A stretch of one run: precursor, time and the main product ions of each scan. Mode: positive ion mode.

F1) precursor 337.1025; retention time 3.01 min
strong (>30%): 295.180 295.207 337.103
medium (5-30%): 92.053 125.989 140.047 164.016 223.085 244.993 290.066 318.113 335.122 335.227
weak (<5%): 273.204

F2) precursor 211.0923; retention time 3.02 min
strong (>30%): 105.035 193.118 209.073 211.092
medium (5-30%): 166.067 209.110

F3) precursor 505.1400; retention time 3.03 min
strong (>30%): 225.174 245.136 261.112 265.096 281.136 298.795 305.194 307.099 333.139 365.128 375.048 377.361 394.940 418.332

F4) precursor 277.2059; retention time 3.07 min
strong (>30%): 105.068 156.143 178.993 180.960 206.994 210.061 223.138 233.073 257.063 261.125
medium (5-30%): 211.086 212.906 261.998 275.237

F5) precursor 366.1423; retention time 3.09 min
strong (>30%): 135.014 223.129 302.290 311.175 318.020 327.207 328.177 366.140

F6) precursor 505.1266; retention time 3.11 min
strong (>30%): 141.022 191.002 213.057 237.113 263.129 266.150 310.147 313.014 326.146 333.073 387.131 390.907 431.757 488.218

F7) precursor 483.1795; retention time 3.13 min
strong (>30%): 483.182
medium (5-30%): 123.051 155.013 181.049 204.832 242.079 277.099 279.067 304.999 308.117 335.157 423.092 443.184 481.199

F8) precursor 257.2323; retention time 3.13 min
strong (>30%): 135.116 139.075 188.988 203.146 215.081 219.025 255.113

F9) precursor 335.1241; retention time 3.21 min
strong (>30%): 133.992 150.065 193.082 195.994 219.099 225.108 249.110 268.999 277.119 277.206 278.058 307.102 327.114 333.164

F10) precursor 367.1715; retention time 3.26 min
strong (>30%): 197.846 227.116 278.054 290.103 329.039 365.137 365.189
medium (5-30%): 142.015 207.066 269.143 284.211 310.095 344.274 349.061

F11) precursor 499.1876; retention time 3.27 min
strong (>30%): 142.022 151.047 174.999 186.061 253.001 281.149 331.118 375.268 387.233 415.033 447.039 496.260 497.183 499.184

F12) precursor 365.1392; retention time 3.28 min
strong (>30%): 365.136
medium (5-30%): 121.059 131.048 137.055 209.073 237.064 241.077 243.009 243.167 277.063 309.163 344.839 348.110 363.244

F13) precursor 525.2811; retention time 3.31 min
strong (>30%): 147.069 219.104 253.232 267.148 269.081 273.029 288.049 325.115 347.149 469.134 522.309 525.285
medium (5-30%): 221.109 237.110

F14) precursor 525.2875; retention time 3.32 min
strong (>30%): 137.058 525.285
medium (5-30%): 116.059 151.042 261.965 267.949 325.062 353.055 391.014 409.150 428.147 453.179 465.769 523.324

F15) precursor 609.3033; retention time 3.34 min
strong (>30%): 609.305
medium (5-30%): 101.067 177.062 303.163 337.007 337.110 377.070 466.142 522.141 525.676 535.731 569.308 600.341 601.346

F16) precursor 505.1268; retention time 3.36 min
strong (>30%): 505.131
medium (5-30%): 181.054 188.969 202.778 207.143 239.131 261.083 267.155 302.252 310.036 335.180 351.139 416.104 454.455

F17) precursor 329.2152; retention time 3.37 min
strong (>30%): 178.806 182.070 263.104 312.206 329.217
medium (5-30%): 107.123 151.078 169.087 188.016 249.213 272.871 287.118 313.137 327.207

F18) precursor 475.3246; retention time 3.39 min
strong (>30%): 107.051 133.067 185.077 309.160 350.100 417.087 475.320
medium (5-30%): 209.113 283.980 307.081 343.159 403.422 451.237 473.472

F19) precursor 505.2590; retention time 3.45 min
strong (>30%): 112.906 119.079 135.114 181.051 211.168 334.947 357.095 373.197 373.243 393.194 440.532 450.180 467.076 467.144

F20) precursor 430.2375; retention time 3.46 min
strong (>30%): 115.041 123.126 132.105 167.061 216.114 282.098 311.046 314.802 377.253 428.229 430.238
medium (5-30%): 99.044 319.189 428.155

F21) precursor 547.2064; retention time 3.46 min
strong (>30%): 292.236 295.098 327.211 344.030 547.214
medium (5-30%): 224.753 263.152 267.155 289.135 310.172 426.103 460.539 481.029 528.486

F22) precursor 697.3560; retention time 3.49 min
strong (>30%): 353.957 354.069 485.483 697.352
medium (5-30%): 241.055 255.015 267.157 273.164 282.001 304.888 305.020 327.031 338.123 572.195

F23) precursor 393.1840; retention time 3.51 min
strong (>30%): 195.103 260.145 294.110 307.102 310.098 391.226 393.181 393.186
medium (5-30%): 146.062 212.044 259.055 333.116 337.044 391.163

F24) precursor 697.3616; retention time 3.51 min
strong (>30%): 323.134 697.368
medium (5-30%): 170.984 315.091 326.891 337.055 353.208 381.229 397.110 496.109 503.111 536.666 603.221 630.607

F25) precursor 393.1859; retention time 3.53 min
strong (>30%): 393.187
medium (5-30%): 169.050 176.863 209.055 233.130 261.109 309.114 311.172 330.181 332.950 334.175 341.112 391.132 391.184

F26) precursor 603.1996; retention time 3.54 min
strong (>30%): 346.259 437.500 603.206
medium (5-30%): 114.087 129.093 177.197 285.151 306.008 306.137 343.085 389.131 406.738 508.110 560.109

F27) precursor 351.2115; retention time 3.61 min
strong (>30%): 210.124 217.053 223.067 231.068 257.069 273.141 291.080 310.088 311.087 319.091 328.087 340.007 341.212 346.071

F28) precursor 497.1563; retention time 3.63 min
strong (>30%): 213.074 276.109 314.098 316.166 340.084 347.126 365.138 367.093 398.082 400.273 452.760 464.245 474.234 476.187

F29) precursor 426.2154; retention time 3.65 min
strong (>30%): 426.213
medium (5-30%): 200.979 221.145 259.138 268.128 323.248 332.111 351.197 387.245 401.190 404.229 407.252 415.715 417.229

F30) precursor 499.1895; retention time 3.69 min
strong (>30%): 499.194
medium (5-30%): 129.900 141.028 145.015 151.042 172.113 185.088 189.049 197.054 224.097 263.046 356.140 412.843 455.772

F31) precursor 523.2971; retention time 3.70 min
strong (>30%): 140.046 185.088 219.013 239.091 241.133 265.002 285.165 327.888 341.160 427.258 449.353 466.177 510.001 523.301

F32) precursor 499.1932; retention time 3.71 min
strong (>30%): 499.194
medium (5-30%): 151.043 171.051 271.095 325.040 351.091 391.195 394.125 415.179 431.096 436.048 442.950 447.191 479.097

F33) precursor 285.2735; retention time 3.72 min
strong (>30%): 101.061 112.982 153.123 171.067 178.811 191.115 225.218 247.128 265.261 268.271 283.147 283.205
medium (5-30%): 283.319

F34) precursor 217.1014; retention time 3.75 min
strong (>30%): 197.149 217.102
medium (5-30%): 156.135 175.133 214.943 215.075 215.122 215.171
weak (<5%): 171.888

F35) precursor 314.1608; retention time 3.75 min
strong (>30%): 139.106 149.057 151.037 156.142 196.814 205.130 253.181 259.192 277.178 289.154 290.910 295.210 299.187 303.034

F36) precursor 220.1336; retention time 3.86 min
strong (>30%): 100.982 202.016 202.115 205.128 210.933 211.125 211.213 212.097
medium (5-30%): 115.052 156.135 180.832 194.083 213.781 218.107

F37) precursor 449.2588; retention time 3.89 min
strong (>30%): 184.058 211.077 213.086 261.138 269.143 298.117 301.101 313.204 357.730 364.098 366.151 381.171 406.225 437.226

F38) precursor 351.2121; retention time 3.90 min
strong (>30%): 351.216
medium (5-30%): 191.126 202.129 205.089 207.135 222.081 239.966 266.836 279.044 286.100 288.086 305.152 315.191 327.697

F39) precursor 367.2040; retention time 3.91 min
strong (>30%): 100.074 183.148 251.140 365.132 365.196 367.207
medium (5-30%): 156.130 166.008 188.923 219.057 247.109 251.118 277.875 311.755

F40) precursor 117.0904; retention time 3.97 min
strong (>30%): 89.061 110.094 117.092

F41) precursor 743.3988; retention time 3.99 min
strong (>30%): 371.139 391.286 529.869 612.723 643.079 650.210 721.411 721.791 726.203 736.727 740.231 740.271 740.916 743.404

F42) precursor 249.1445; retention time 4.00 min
strong (>30%): 135.053 249.147
medium (5-30%): 80.914 131.089 131.979 134.896 147.074 151.076 179.128 185.142 200.089 209.064 225.141 230.116

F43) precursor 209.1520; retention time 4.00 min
strong (>30%): 105.031 106.039 149.058 176.086 200.086 207.135
medium (5-30%): 123.124 187.792

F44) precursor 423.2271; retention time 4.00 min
strong (>30%): 173.995 183.154 219.069 229.076 297.163 309.170 323.216 333.106 357.275 377.129 381.218 393.048 400.103 421.215

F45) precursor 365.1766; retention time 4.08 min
strong (>30%): 98.979 114.930 163.075 247.025 251.133 308.884 309.156 317.109 319.139 323.227 346.723 348.240 359.238 363.177

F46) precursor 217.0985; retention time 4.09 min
strong (>30%): 141.082 159.079 176.996 197.149
medium (5-30%): 97.985 138.932

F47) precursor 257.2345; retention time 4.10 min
strong (>30%): 100.049 101.057 166.984 177.144 184.780 202.079 219.093 233.039 237.215 239.214 239.239 241.151 255.162
medium (5-30%): 233.237

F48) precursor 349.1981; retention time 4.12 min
strong (>30%): 264.297 309.101 347.208 349.199
medium (5-30%): 206.131 280.969 282.948 291.230 314.174 319.140 333.008 347.127

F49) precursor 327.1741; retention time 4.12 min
strong (>30%): 147.112 149.060 186.021 232.020 247.169 267.269 270.058 285.278 286.289 291.037 296.149 301.063 303.278
medium (5-30%): 304.318

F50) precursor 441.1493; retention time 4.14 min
strong (>30%): 115.007 141.073 181.051 205.112 257.124 285.118 302.128 303.170 407.257 438.434 441.149
medium (5-30%): 186.975 239.125 324.915

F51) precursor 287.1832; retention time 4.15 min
strong (>30%): 188.210 191.173 197.149 222.099 229.206 251.948 267.219 285.283
medium (5-30%): 151.076 256.116 259.090 265.255 284.802 285.148

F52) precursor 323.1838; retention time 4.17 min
strong (>30%): 87.092 137.132 156.984 178.966 207.092 247.128 249.144 250.151 275.046 285.275 303.191 305.215 321.189 321.248

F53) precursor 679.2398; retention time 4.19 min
strong (>30%): 316.043 337.088 372.881 396.928 451.182 477.317 539.141 569.176 613.753 636.334 669.206 677.024 677.257 679.236

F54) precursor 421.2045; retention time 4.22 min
strong (>30%): 221.139 243.198 247.056 265.110 275.171 331.223 359.211 363.179 371.238 401.729 403.246 419.159 419.228 419.322

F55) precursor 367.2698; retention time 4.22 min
strong (>30%): 175.131 203.042 211.020 291.213 307.113 333.099 335.245 345.712 365.132 365.187
medium (5-30%): 174.116 307.008 350.871 360.257

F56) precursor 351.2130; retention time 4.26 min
strong (>30%): 349.200 351.214
medium (5-30%): 105.067 153.952 167.109 209.122 222.239 239.097 243.202 269.094 332.136 333.128 333.183 334.335

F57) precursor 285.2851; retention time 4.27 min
strong (>30%): 100.939 103.076 159.136 173.083 191.184 205.189 223.207 241.052 247.238 252.758 267.122 283.153

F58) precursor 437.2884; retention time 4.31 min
strong (>30%): 168.110 205.129 209.012 245.117 294.111 326.880 360.337 381.085 396.195 428.658 434.264 435.184 435.282 437.288

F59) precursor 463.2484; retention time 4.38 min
strong (>30%): 133.100 144.148 151.071 178.094 199.119 261.106 263.130 271.129 281.323 323.843 368.122 391.897 407.040 463.253

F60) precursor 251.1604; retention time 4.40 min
strong (>30%): 251.162
medium (5-30%): 91.074 154.941 169.131 188.973 193.979 210.058 213.104 229.996 232.013 233.076 233.161 249.110 249.142

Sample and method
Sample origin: Homo sapiens
Instrument: maXis
Preparation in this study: Moist swabs (50% ethanol), extracted in ethanol-water (1:1); reverse-phase C18 LC, ESI positive, Bruker maXis Impact MS/MS.
Study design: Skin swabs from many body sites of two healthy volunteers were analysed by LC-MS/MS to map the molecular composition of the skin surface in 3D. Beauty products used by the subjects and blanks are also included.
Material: skin swab
Method: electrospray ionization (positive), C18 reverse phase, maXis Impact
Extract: ethanol-water (1:1)
Clinical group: healthy
Study: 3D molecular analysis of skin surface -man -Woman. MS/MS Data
